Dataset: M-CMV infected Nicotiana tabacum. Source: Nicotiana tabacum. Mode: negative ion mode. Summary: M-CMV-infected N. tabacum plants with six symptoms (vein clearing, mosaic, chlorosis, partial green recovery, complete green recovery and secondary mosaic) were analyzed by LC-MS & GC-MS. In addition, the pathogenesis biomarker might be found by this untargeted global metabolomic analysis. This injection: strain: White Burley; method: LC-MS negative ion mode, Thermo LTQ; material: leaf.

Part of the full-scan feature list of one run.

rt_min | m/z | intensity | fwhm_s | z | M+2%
5.13 | 194.2 | 1.0e4 | 2 | 1 | -
5.13 | 383.2 | 7.8e3 | 3 | 1 | -
5.13 | 293.2 | 9.4e5 | 2 | 1 | 2
5.13 | 291.3 | 3.8e5 | 2 | 1 | -
5.13 | 309.2 | 3.1e4 | 4 | - | -
5.13 | 92.3 | 1.1e4 | 10 | - | -
5.14 | 315.3 | 1.3e4 | 2 | 1 | -
5.15 | 311.3 | 2.2e4 | 2 | 1 | -
5.15 | 277.2 | 1.4e4 | 2 | - | -
5.16 | 185.1 | 2.3e4 | 20 | - | -
5.16 | 607.2 | 1.7e4 | 2 | 1 | -
5.18 | 315.3 | 2.0e4 | 1 | 1 | -
5.19 | 381.3 | 9.6e3 | 3 | - | -
5.20 | 321.2 | 9.4e4 | 2 | 1 | 6
5.20 | 263.3 | 1.4e4 | 3 | - | -
5.20 | 412.8 | 1.4e4 | 4 | - | -
5.20 | 635.1 | 7.6e3 | 2 | 1 | -
5.21 | 295.3 | 3.5e5 | 2 | 1 | -
5.21 | 293.3 | 1.9e5 | 2 | 1 | -
5.21 | 456.7 | 7.7e4 | 2 | 1 | 5
5.21 | 691.4 | 1.7e4 | 2 | 1 | 10
5.21 | 775.5 | 9.1e3 | 2 | 1 | -
5.21 | 193.2 | 8.4e3 | 2 | - | -
5.22 | 383.3 | 2.7e4 | 2 | 1 | -
5.22 | 633.1 | 1.4e4 | 2 | 1 | -
5.22 | 365.3 | 1.1e4 | 2 | - | -
5.23 | 319.4 | 1.4e4 | 2 | - | -
5.24 | 621.1 | 1.5e5 | 2 | 1 | 7
5.24 | 222.4 | 1.9e4 | 2 | 1 | -
5.24 | 593.1 | 1.5e4 | 2 | 1 | -
5.26 | 199.2 | 1.2e5 | 2 | 1 | 2
5.27 | 337.3 | 1.1e4 | 2 | - | -
5.27 | 529.3 | 8.5e3 | 2 | 1 | -
5.27 | 385.2 | 2.3e4 | 2 | 1 | 11
5.27 | 817.7 | 1.9e4 | 13 | 1 | -
5.28 | 339.0 | 1.6e4 | 2 | 1 | -
5.29 | 277.3 | 5.7e4 | 2 | 1 | -
5.29 | 593.1 | 1.6e4 | 2 | - | -
5.29 | 307.3 | 1.1e4 | 2 | 1 | -
5.29 | 579.1 | 8.5e3 | 2 | 1 | -
5.30 | 249.3 | 2.3e4 | 2 | - | -
5.30 | 663.1 | 1.8e4 | 1 | 1 | 15
5.30 | 265.2 | 2.3e5 | 2 | 1 | 6
5.30 | 297.3 | 8.0e4 | 3 | 1 | -
5.30 | 299.4 | 3.7e4 | 2 | 1 | -
5.30 | 359.0 | 2.0e4 | 2 | - | -
5.30 | 326.3 | 1.2e4 | 2 | - | -
5.30 | 365.4 | 1.1e4 | 2 | - | -
5.30 | 358.4 | 7.6e3 | 3 | - | -
5.31 | 321.2 | 4.3e4 | 2 | 1 | -
5.31 | 932.9 | 9.5e3 | 3 | 1 | -
5.31 | 900.4 | 7.8e3 | 4 | - | -
5.32 | 635.2 | 3.1e5 | 2 | 1 | 8
5.32 | 551.3 | 8.1e3 | 2 | - | -
5.33 | 429.1 | 1.9e4 | 2 | - | -
5.33 | 238.5 | 1.3e4 | 3 | - | -
5.33 | 213.2 | 1.7e7 | 2 | 1 | 1
5.33 | 426.9 | 1.2e6 | 2 | - | -
5.33 | 913.4 | 8.9e4 | 11 | 1 | -
5.34 | 293.2 | 4.1e4 | 2 | 1 | -
5.34 | 291.3 | 1.7e4 | 2 | - | -
5.34 | 873.2 | 9.7e3 | 3 | - | -
5.34 | 271.3 | 9.1e3 | 2 | - | -
5.35 | 299.3 | 2.7e4 | 2 | - | -
5.35 | 593.3 | 5.5e4 | 2 | 1 | 8
5.35 | 887.6 | 1.1e4 | 2 | - | -
5.36 | 677.2 | 3.7e4 | 3 | - | -
5.36 | 309.3 | 2.4e4 | 2 | - | -
5.36 | 527.4 | 7.7e3 | 2 | 1 | -
5.37 | 311.3 | 1.8e5 | 2 | 1 | 8
5.37 | 577.4 | 7.4e4 | 2 | 1 | 9
5.37 | 372.9 | 6.8e4 | 2 | 1 | 10
5.37 | 642.9 | 1.4e4 | 2 | 1 | 14
5.37 | 395.1 | 8.6e3 | 3 | - | -
5.38 | 269.3 | 1.4e4 | 2 | - | -
5.38 | 235.3 | 1.2e4 | 2 | - | -
5.38 | 657.5 | 8.0e3 | 4 | 1 | -
5.39 | 508.6 | 1.6e5 | 1 | - | -
5.39 | 431.3 | 7.1e4 | 3 | 1 | -
5.39 | 251.4 | 1.5e4 | 3 | - | -
5.39 | 353.4 | 1.3e4 | 3 | 1 | -
5.39 | 794.7 | 1.3e4 | 9 | - | -
5.40 | 254.4 | 5.3e6 | 1 | 1 | 2
5.40 | 253.5 | 1.2e6 | 2 | - | -
5.40 | 509.5 | 1.8e5 | 1 | 1 | -
5.40 | 505.4 | 3.3e4 | 2 | 1 | -
5.40 | 507.5 | 3.1e4 | 2 | - | -
5.40 | 737.6 | 1.1e4 | 4 | 1 | -
5.40 | 239.3 | 8.8e3 | 2 | - | -
5.40 | 586.5 | 8.5e3 | 2 | 1 | -
5.41 | 653.5 | 1.4e4 | 2 | 1 | -
5.41 | 227.3 | 1.9e5 | 2 | 1 | -
5.41 | 655.6 | 2.1e4 | 3 | - | -
5.41 | 635.0 | 2.0e4 | 2 | 1 | -
5.41 | 397.3 | 1.1e4 | 2 | 1 | -
5.41 | 739.6 | 8.7e3 | 2 | 1 | -
5.42 | 277.2 | 6.4e5 | 2 | 1 | 3
5.42 | 793.7 | 3.1e4 | 8 | - | -
5.42 | 485.2 | 2.3e4 | 1 | - | -
5.42 | 295.3 | 1.3e4 | 2 | 1 | -
5.42 | 172.4 | 7.5e3 | 5 | - | -
5.43 | 595.4 | 2.5e4 | 2 | 1 | 12
5.43 | 662.9 | 8.5e3 | 3 | 1 | -
5.43 | 221.3 | 8.3e3 | 2 | - | -
5.43 | 325.3 | 2.7e5 | 2 | 1 | 9
5.43 | 386.9 | 9.3e4 | 2 | 1 | 10
5.43 | 669.6 | 3.7e4 | 3 | 1 | 21
5.43 | 656.7 | 2.6e4 | 2 | 1 | -
5.43 | 529.5 | 9.4e3 | 2 | 1 | -
5.43 | 771.0 | 8.2e3 | 3 | 1 | 29
5.44 | 411.5 | 9.7e3 | 3 | 1 | 17
5.44 | 354.8 | 8.3e3 | 2 | - | -
5.44 | 774.7 | 7.6e3 | 4 | - | -
5.44 | 476.5 | 7.5e3 | 2 | 1 | -
5.45 | 293.3 | 3.6e4 | 2 | 1 | -
5.45 | 321.4 | 1.4e4 | 3 | 1 | -
5.45 | 579.5 | 1.3e4 | 2 | 1 | -
5.45 | 379.4 | 1.1e4 | 4 | 1 | -
5.46 | 485.2 | 3.4e4 | 2 | 1 | -
5.46 | 681.6 | 9.6e3 | 2 | 1 | -
5.46 | 334.5 | 7.7e3 | 6 | - | -
5.46 | 301.4 | 2.0e4 | 2 | 1 | -
5.46 | 751.4 | 1.4e4 | 10 | - | -
5.46 | 244.3 | 9.4e3 | 3 | 1 | -
5.47 | 271.4 | 6.4e4 | 2 | 1 | -
5.47 | 775.3 | 3.4e4 | 9 | 1 | -
5.47 | 653.6 | 1.0e4 | 3 | 1 | -
5.47 | 455.4 | 8.0e3 | 1 | - | -
5.48 | 433.4 | 1.1e5 | 3 | 1 | 6
5.48 | 507.4 | 3.1e4 | 2 | 1 | 7
5.48 | 270.6 | 2.2e4 | 2 | - | -
5.48 | 269.4 | 1.3e4 | 5 | - | -
5.48 | 695.6 | 1.2e4 | 2 | 1 | -
5.48 | 935.4 | 1.8e5 | 7 | 1 | 19
5.48 | 813.7 | 9.4e3 | 3 | - | -
5.49 | 481.4 | 1.5e5 | 2 | 1 | -
5.49 | 241.3 | 7.1e4 | 2 | 1 | 6
5.49 | 957.4 | 8.4e3 | 9 | - | -
5.49 | 407.5 | 7.6e3 | 4 | 1 | -
5.50 | 401.0 | 3.4e4 | 2 | 1 | -
5.50 | 670.7 | 7.5e3 | 3 | 1 | -
5.50 | 279.4 | 3.1e5 | 2 | 1 | -
5.50 | 339.4 | 1.1e5 | 2 | 1 | 7
5.50 | 483.4 | 5.4e4 | 2 | - | -
5.50 | 394.4 | 1.5e4 | 2 | 1 | -
5.50 | 291.3 | 1.2e4 | 2 | 1 | -
5.51 | 675.4 | 1.8e5 | 2 | 1 | 10
5.51 | 555.5 | 9.4e4 | 2 | 1 | 11
5.51 | 297.4 | 1.8e4 | 3 | 1 | -
5.51 | 337.4 | 8.4e3 | 2 | - | -
5.52 | 253.3 | 5.8e4 | 2 | - | -
5.53 | 205.2 | 6.7e4 | 2 | 1 | -
5.53 | 691.4 | 1.2e4 | 3 | 1 | -
5.53 | 305.2 | 5.8e5 | 2 | 1 | 2
5.53 | 345.4 | 4.2e5 | 50 | 1 | -
5.53 | 571.5 | 1.8e5 | 2 | 1 | -
5.53 | 447.5 | 2.4e4 | 48 | - | -
5.53 | 691.6 | 1.8e4 | 4 | 1 | -
5.53 | 267.4 | 1.6e4 | 2 | 1 | -
5.53 | 373.3 | 1.3e4 | 3 | 1 | -
5.53 | 459.6 | 1.2e4 | 7 | 1 | -
5.53 | 748.6 | 9.0e3 | 7 | - | -
5.53 | 417.5 | 8.8e3 | 3 | - | -
5.53 | 749.6 | 8.6e3 | 3 | - | -
5.54 | 331.4 | 3.1e5 | 23 | 1 | 9
5.54 | 712.6 | 6.7e4 | 6 | 1 | 12
5.55 | 483.4 | 1.1e5 | 2 | 1 | 8
5.55 | 409.4 | 8.5e4 | 2 | 1 | -
5.55 | 489.3 | 3.0e4 | 1 | 1 | -
5.55 | 410.4 | 2.0e4 | 3 | - | -
5.55 | 406.7 | 1.2e4 | 3 | - | -
5.55 | 392.9 | 1.1e4 | 11 | - | -
5.55 | 461.5 | 9.5e3 | 3 | 1 | -
5.55 | 675.3 | 2.8e5 | 2 | 1 | 11
5.55 | 286.6 | 1.5e5 | 2 | 1 | -
5.55 | 285.7 | 4.4e4 | 2 | - | -
5.55 | 646.8 | 4.2e4 | 47 | - | -
5.55 | 645.8 | 2.3e4 | 20 | - | -
5.55 | 763.6 | 1.5e4 | 2 | 1 | -
5.55 | 697.4 | 1.5e4 | 2 | 1 | -
5.55 | 284.5 | 1.1e4 | 3 | - | -
5.55 | 381.4 | 1.0e4 | 2 | - | -
5.55 | 903.1 | 8.5e3 | 4 | 1 | -
5.55 | 750.7 | 8.2e3 | 6 | - | -
5.56 | 683.6 | 1.5e4 | 3 | 1 | -
5.56 | 652.7 | 7.8e3 | 16 | - | -
5.57 | 725.5 | 1.0e4 | 2 | 1 | -
5.57 | 255.3 | 2.7e6 | 2 | 1 | 2
5.57 | 915.5 | 2.7e4 | 9 | 1 | -
5.57 | 301.2 | 2.3e4 | 2 | 1 | -
5.57 | 396.3 | 1.8e4 | 2 | - | -
5.57 | 875.6 | 1.5e4 | 7 | 1 | -
5.57 | 918.4 | 1.4e4 | 3 | - | -
5.57 | 95.0 | 9.8e3 | 127 | - | -
5.57 | 818.4 | 8.1e3 | 2 | 1 | -
5.58 | 473.5 | 4.6e5 | 1 | 1 | 6
5.58 | 534.9 | 1.3e5 | 2 | 1 | 6
5.58 | 511.1 | 9.1e4 | 1 | - | -
5.58 | 534.1 | 5.7e4 | 2 | - | -
5.58 | 509.5 | 2.6e4 | 2 | - | -
5.58 | 804.9 | 1.7e4 | 2 | 1 | 21
5.58 | 918.7 | 1.7e4 | 3 | 1 | -
5.58 | 804.1 | 1.2e4 | 2 | - | -
5.58 | 587.3 | 1.1e4 | 2 | 1 | -
5.58 | 435.5 | 9.8e3 | 2 | - | -
5.58 | 353.3 | 8.3e3 | 3 | 1 | -
5.58 | 601.2 | 8.2e3 | 2 | - | -
5.60 | 513.3 | 6.9e4 | 2 | 1 | 9
5.60 | 476.5 | 1.4e4 | 2 | - | -
5.60 | 423.4 | 1.3e4 | 2 | 1 | -
5.60 | 738.7 | 1.3e4 | 4 | 1 | -
5.60 | 941.5 | 1.2e4 | 11 | - | -
5.60 | 495.5 | 9.8e3 | 3 | - | -
5.61 | 254.7 | 2.4e4 | 8 | - | -
5.61 | 883.5 | 1.0e4 | 3 | 1 | -
5.62 | 281.3 | 6.5e5 | 2 | 1 | -
5.62 | 562.8 | 1.0e4 | 2 | - | -
5.62 | 740.7 | 9.6e3 | 2 | - | -
5.62 | 592.1 | 7.7e3 | 1 | - | -
5.63 | 677.4 | 2.7e4 | 3 | 1 | 10
5.63 | 741.4 | 1.2e4 | 3 | 1 | -
5.63 | 858.1 | 7.8e3 | 5 | 1 | -
5.64 | 269.4 | 4.7e4 | 2 | - | -
5.64 | 747.6 | 9.8e3 | 10 | - | -
5.64 | 437.4 | 8.1e3 | 3 | - | -
5.64 | 513.2 | 1.1e5 | 2 | 1 | 7
5.64 | 718.7 | 1.7e4 | 49 | - | -
5.65 | 349.1 | 9.3e4 | 2 | 1 | -
5.65 | 347.4 | 3.2e4 | 50 | - | -
5.65 | 302.6 | 3.0e4 | 2 | 1 | -
5.65 | 476.4 | 2.8e4 | 2 | 1 | -
5.65 | 348.5 | 2.0e4 | 3 | - | -
5.65 | 299.4 | 1.9e4 | 2 | 1 | 30
5.65 | 367.5 | 1.5e4 | 3 | 1 | -
5.65 | 381.1 | 1.5e4 | 3 | - | -
5.65 | 861.3 | 1.4e4 | 18 | - | -
5.65 | 829.5 | 8.1e3 | 3 | - | -
5.66 | 179.0 | 3.9e4 | 129 | - | -
5.66 | 727.6 | 1.4e4 | 2 | 1 | 24
5.67 | 219.3 | 1.1e5 | 3 | 1 | 2
5.67 | 380.0 | 2.2e4 | 4 | - | -
5.67 | 410.9 | 1.3e4 | 3 | - | -
5.67 | 336.5 | 1.8e5 | 3 | 1 | 4
5.67 | 411.9 | 1.1e5 | 3 | 1 | 3
5.67 | 398.0 | 4.4e4 | 4 | 1 | -
5.68 | 937.6 | 5.5e4 | 7 | - | -
5.68 | 269.4 | 5.2e4 | 2 | 1 | -
5.68 | 833.7 | 3.3e4 | 6 | 1 | 17
5.68 | 485.5 | 1.6e4 | 2 | 1 | -
5.68 | 397.4 | 1.4e4 | 4 | - | -
5.69 | 939.6 | 2.1e4 | 10 | 1 | -
5.69 | 295.4 | 1.1e4 | 2 | 1 | -
5.70 | 594.2 | 1.3e4 | 2 | - | -
5.70 | 580.2 | 1.1e4 | 2 | - | -
5.70 | 400.9 | 7.1e4 | 3 | 1 | -
5.70 | 357.1 | 4.2e4 | 3 | 1 | -
5.71 | 839.7 | 9.9e4 | 4 | 1 | 20
5.71 | 773.3 | 9.3e4 | 7 | 1 | 17
5.71 | 938.6 | 3.5e4 | 8 | - | -
5.71 | 186.1 | 2.1e4 | 90 | - | -
5.72 | 499.5 | 3.8e4 | 2 | 1 | 9
5.72 | 709.6 | 1.1e4 | 6 | - | -
5.72 | 777.4 | 1.0e4 | 10 | - | -
5.72 | 772.7 | 1.0e4 | 5 | - | -
5.72 | 721.0 | 8.9e3 | 3 | - | -
5.72 | 647.8 | 1.9e4 | 47 | - | -
5.72 | 886.7 | 1.3e4 | 7 | - | -
5.72 | 721.6 | 1.2e4 | 3 | - | -
5.73 | 710.7 | 1.4e4 | 3 | - | -
5.74 | 711.2 | 1.8e4 | 2 | 1 | -
5.74 | 761.7 | 1.5e4 | 19 | - | -
5.75 | 653.4 | 3.2e4 | 2 | 1 | 15
5.75 | 351.2 | 8.0e3 | 2 | - | -
5.75 | 599.4 | 1.7e4 | 4 | 1 | -
5.75 | 511.5 | 7.8e3 | 2 | - | -
5.76 | 664.5 | 2.3e4 | 2 | 1 | 20
5.76 | 722.5 | 1.1e4 | 3 | 1 | -
5.76 | 595.4 | 1.0e4 | 2 | 1 | 22
5.76 | 437.5 | 1.0e4 | 3 | 1 | -
5.76 | 873.0 | 1.0e4 | 5 | - | -
5.76 | 416.4 | 8.5e3 | 2 | - | -
5.77 | 318.6 | 3.8e6 | 2 | 1 | 3
5.77 | 317.8 | 1.6e6 | 2 | - | -
5.77 | 637.5 | 2.8e5 | 2 | 1 | 6
5.77 | 636.6 | 1.5e5 | 2 | - | -
5.77 | 635.7 | 3.3e4 | 2 | - | -
5.77 | 594.1 | 3.2e4 | 3 | - | -
5.77 | 315.9 | 2.5e4 | 2 | - | -
5.77 | 634.8 | 2.4e4 | 2 | - | -
5.77 | 580.1 | 1.8e4 | 2 | 1 | -
5.77 | 764.6 | 1.8e4 | 2 | 1 | 29
5.77 | 650.6 | 1.5e4 | 1 | 1 | -
5.77 | 703.5 | 1.4e4 | 2 | 1 | -
5.77 | 663.7 | 1.2e4 | 4 | - | -
5.77 | 676.4 | 1.1e4 | 3 | 1 | 17
5.77 | 364.3 | 1.1e4 | 2 | 1 | -
5.77 | 725.6 | 8.1e3 | 3 | - | -
5.77 | 106.3 | 7.7e3 | 5 | - | -
5.78 | 452.4 | 3.1e4 | 2 | 1 | -
5.78 | 667.2 | 8.0e3 | 5 | 1 | -
5.79 | 887.2 | 2.5e4 | 28 | 1 | -
5.80 | 314.2 | 2.6e4 | 4 | 1 | -
5.80 | 394.8 | 1.9e4 | 2 | 1 | -
5.80 | 350.5 | 9.5e3 | 2 | - | -
5.80 | 860.7 | 8.4e3 | 4 | - | -
5.80 | 667.4 | 8.1e3 | 5 | 1 | -
5.80 | 283.4 | 2.3e6 | 2 | 1 | 2
5.80 | 567.1 | 7.0e4 | 2 | - | -
5.80 | 566.5 | 2.5e4 | 2 | - | -
5.80 | 640.8 | 1.5e4 | 2 | - | -
5.80 | 629.2 | 1.5e4 | 2 | 1 | 15
5.80 | 679.3 | 9.9e3 | 1 | - | -
5.80 | 515.3 | 7.6e3 | 2 | 1 | -
5.81 | 653.4 | 4.5e4 | 2 | 1 | -
5.81 | 641.2 | 1.6e4 | 2 | 1 | -
5.81 | 585.1 | 1.6e4 | 1 | - | -
5.81 | 729.0 | 1.1e4 | 2 | - | -
5.81 | 329.0 | 7.9e3 | 3 | - | -
5.82 | 301.0 | 5.4e4 | 2 | 1 | -
5.82 | 227.3 | 3.1e4 | 2 | 1 | -
5.82 | 848.6 | 9.8e3 | 8 | - | -
5.83 | 429.0 | 3.5e4 | 3 | 1 | 18
5.83 | 184.1 | 1.1e4 | 84 | - | -
5.84 | 399.8 | 5.9e4 | 2 | - | -
5.84 | 385.0 | 2.0e4 | 3 | 1 | 10
5.84 | 714.6 | 1.5e4 | 3 | - | -
5.84 | 311.5 | 1.4e4 | 3 | 1 | -
5.84 | 712.6 | 1.1e4 | 7 | - | -
5.84 | 777.3 | 8.8e3 | 3 | - | -
5.84 | 428.1 | 8.1e3 | 4 | - | -
5.85 | 717.7 | 3.4e4 | 49 | - | -
5.85 | 432.4 | 1.7e4 | 2 | - | -
5.85 | 790.7 | 1.2e4 | 46 | - | -
5.85 | 417.5 | 8.5e3 | 8 | - | -
5.85 | 803.0 | 8.0e3 | 3 | - | -
5.86 | 400.9 | 1.2e6 | 3 | 1 | -
5.86 | 357.1 | 7.1e5 | 3 | 1 | 4
5.86 | 715.2 | 9.2e4 | 2 | 1 | -
5.86 | 134.9 | 8.8e4 | 3 | 1 | -
5.86 | 90.9 | 6.8e4 | 3 | - | -
5.86 | 398.7 | 1.7e4 | 3 | - | -
5.86 | 419.0 | 1.4e4 | 2 | 1 | 27
5.86 | 309.5 | 1.2e4 | 2 | 1 | -
5.86 | 703.0 | 1.1e4 | 3 | 1 | -
5.86 | 375.2 | 1.0e4 | 3 | 1 | 26
5.86 | 356.4 | 1.3e5 | 3 | - | -
5.86 | 403.5 | 9.3e4 | 47 | - | -
5.86 | 432.8 | 1.4e4 | 4 | - | -
5.86 | 713.7 | 8.0e3 | 6 | - | -
5.87 | 172.4 | 1.0e4 | 7 | - | -
5.87 | 418.5 | 8.1e3 | 4 | - | -
5.88 | 745.6 | 2.4e4 | 6 | 1 | -
5.88 | 847.6 | 1.7e4 | 9 | - | -
5.88 | 855.6 | 1.3e4 | 5 | 1 | -
5.88 | 506.7 | 8.1e3 | 23 | - | -
5.88 | 701.6 | 7.7e3 | 6 | - | -
5.89 | 855.7 | 1.6e4 | 5 | 1 | -
5.89 | 685.6 | 1.1e4 | 5 | 1 | -
5.89 | 687.5 | 1.1e4 | 9 | - | -
5.89 | 699.6 | 9.2e3 | 7 | 1 | -
5.90 | 297.4 | 1.3e4 | 3 | 1 | -
5.92 | 570.1 | 3.9e4 | 2 | 1 | -
5.92 | 556.1 | 2.7e4 | 2 | - | -
5.92 | 173.0 | 2.6e4 | 53 | - | -
5.92 | 106.3 | 1.0e4 | 5 | - | -
5.92 | 846.9 | 8.5e3 | 4 | - | -
5.93 | 480.4 | 1.1e5 | 2 | 1 | 7
5.93 | 542.0 | 4.0e4 | 2 | 1 | 10
5.93 | 873.6 | 2.7e4 | 48 | - | -
5.93 | 764.7 | 1.6e4 | 9 | - | -
5.94 | 353.1 | 2.6e4 | 2 | 1 | -
5.94 | 279.4 | 1.0e4 | 2 | - | -
5.95 | 763.7 | 2.3e4 | 10 | - | -
5.96 | 789.6 | 1.7e4 | 44 | - | -
5.97 | 599.4 | 4.3e4 | 2 | 1 | 9
5.97 | 967.4 | 8.1e3 | 6 | 1 | -
6.00 | 396.9 | 7.9e4 | 1 | 1 | 5
6.00 | 353.1 | 3.9e4 | 2 | - | -
6.00 | 747.3 | 2.8e4 | 6 | 1 | 17
6.00 | 279.4 | 1.7e4 | 2 | 1 | -
6.00 | 527.5 | 7.6e3 | 2 | 1 | -
6.01 | 383.6 | 7.5e3 | 3 | 1 | -
6.03 | 659.7 | 2.7e4 | 15 | 1 | -
6.03 | 659.0 | 7.9e3 | 4 | - | -
6.04 | 907.4 | 5.6e4 | 5 | 1 | 22
6.05 | 648.8 | 1.8e4 | 26 | 1 | -
6.06 | 445.5 | 1.6e5 | 50 | 1 | -
6.06 | 759.7 | 4.5e4 | 30 | 1 | -
6.06 | 423.5 | 7.7e3 | 8 | - | -
6.06 | 559.6 | 8.1e4 | 22 | 1 | -
6.06 | 874.7 | 1.8e4 | 45 | - | -
6.07 | 112.0 | 4.8e4 | 146 | - | -
6.07 | 518.6 | 1.1e4 | 27 | - | -
6.07 | 777.2 | 8.9e3 | 5 | - | -
6.08 | 837.6 | 6.9e4 | 3 | 1 | 21
6.08 | 620.7 | 1.9e4 | 21 | 1 | 24
6.08 | 745.3 | 1.1e4 | 3 | - | -
6.08 | 350.7 | 8.0e3 | 2 | - | -
6.09 | 561.7 | 1.9e4 | 16 | - | -
6.09 | 843.7 | 1.0e4 | 7 | 1 | -
